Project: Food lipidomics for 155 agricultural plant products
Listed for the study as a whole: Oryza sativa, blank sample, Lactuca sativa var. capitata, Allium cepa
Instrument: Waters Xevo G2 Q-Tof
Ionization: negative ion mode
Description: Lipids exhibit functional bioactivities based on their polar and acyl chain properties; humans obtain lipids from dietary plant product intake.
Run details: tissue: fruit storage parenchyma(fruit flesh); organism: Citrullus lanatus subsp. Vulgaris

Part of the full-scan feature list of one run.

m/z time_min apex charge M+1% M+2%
201.8039 6.22 1.7e2 - - -
870.6227 6.23 2.9e2 - - -
101.9301 6.23 1.5e2 - - -
868.6313 6.23 3.1e2 - - -
874.6963 6.23 1.5e2 - - -
804.5685 6.23 1.5e2 - - -
840.6454 6.24 5.2e2 - - -
826.6284 6.24 3.9e2 - - -
1005.7667 6.24 2.8e2 - - -
1114.7384 6.24 2.4e2 - - -
1031.7805 6.24 1.7e2 - - -
219.8461 6.24 3.2e2 - - -
708.6584 6.24 2.9e2 - - -
884.6742 6.24 2.8e2 - - -
982.7747 6.24 1.8e2 - - -
137.0103 6.25 1.7e2 - - -
107.0274 6.25 1.6e2 - - -
878.6675 6.26 3.1e2 - - -
107.0223 6.26 2.5e2 - - -
878.6525 6.27 4.8e2 - - -
904.6570 6.27 2.8e2 - - -
127.0531 6.27 1.7e2 - - -
195.8159 6.28 5.4e2 - - -
320.7202 6.28 2.8e2 - - -
324.7154 6.28 2.2e2 - - -
937.6306 6.30 1.9e2 - - -
144.0594 6.31 2.8e2 - - -
814.6400 6.31 2.3e2 - - -
908.6427 6.31 2.0e2 - - -
255.8233 6.31 1.8e2 - - -
898.6232 6.31 1.8e2 - - -
813.6479 6.31 3.5e2 - - -
870.6297 6.31 2.4e2 - - -
130.0416 6.31 2.2e2 - - -
148.0509 6.32 4.9e2 - - -
831.6755 6.32 4.2e2 - - -
930.6772 6.32 1.5e2 - - -
861.6716 6.32 2.9e2 - - -
324.7084 6.32 2.1e2 - - -
300.2061 6.32 1.7e2 - - -
1006.7776 6.34 3.8e2 - - -
124.0490 6.34 1.9e2 - - -
120.0572 6.34 1.5e2 - - -
144.8842 6.35 4.2e2 - - -
872.6534 6.35 3.0e2 - - -
669.4569 6.35 2.6e2 - - -
134.0368 6.35 2.2e2 - - -
904.6604 6.35 1.8e2 - - -
913.6366 6.35 5.2e2 - - -
299.1990 6.35 3.4e2 - - -
199.8025 6.35 3.3e2 - - -
773.6683 6.36 4.6e2 - - -
142.8829 6.36 4.3e2 - - -
891.6426 6.37 5.3e2 - - -
121.0426 6.37 1.9e2 - - -
144.8811 6.38 4.3e2 - - -
195.8149 6.39 4.9e2 - - -
746.6440 6.39 2.2e2 - - -
299.2063 6.41 5.5e2 - - -
831.6579 6.41 4.2e2 - - -
756.6690 6.41 3.5e2 - - -
929.6082 6.41 2.0e2 - - -
886.6221 6.42 2.5e2 - - -
948.6049 6.42 2.5e2 - - -
1068.7479 6.42 2.4e2 - - -
101.9335 6.42 2.3e2 - - -
157.9324 6.42 2.0e2 - - -
137.0083 6.42 1.6e2 - - -
1073.7414 6.42 1.6e2 - - -
146.9656 6.42 1.6e2 - - -
888.6943 6.43 2.0e2 - - -
107.0263 6.43 1.5e2 - - -
324.7123 6.43 2.4e2 - - -
162.8938 6.43 1.6e2 - - -
221.8438 6.43 2.7e2 - - -
255.8253 6.43 2.3e2 - - -
124.0514 6.43 2.2e2 - - -
106.0420 6.44 3.7e2 - - -
122.0349 6.44 1.9e2 - - -
913.6311 6.45 4.2e2 - - -
162.8439 6.45 1.9e2 - - -
139.0085 6.45 1.7e2 - - -
320.7180 6.46 4.0e2 - - -
1068.7380 6.46 3.5e2 - - -
872.6375 6.46 1.7e2 - - -
144.8840 6.46 2.7e2 - - -
695.4724 6.46 2.7e2 - - -
1007.7564 6.47 3.8e2 - - -
106.0431 6.47 2.2e2 - - -
870.6135 6.48 4.2e2 - - -
671.4652 6.48 3.9e2 1 49 -
669.4461 6.48 2.8e2 - - -
136.0523 6.48 2.4e2 - - -
158.9768 6.48 4.1e2 - - -
257.8182 6.48 3.2e2 - - -
891.6642 6.48 2.2e2 - - -
106.0431 6.49 2.2e2 - - -
873.6832 6.50 5.5e2 - - -
146.9673 6.50 2.8e2 - - -
221.8436 6.50 4.9e2 - - -
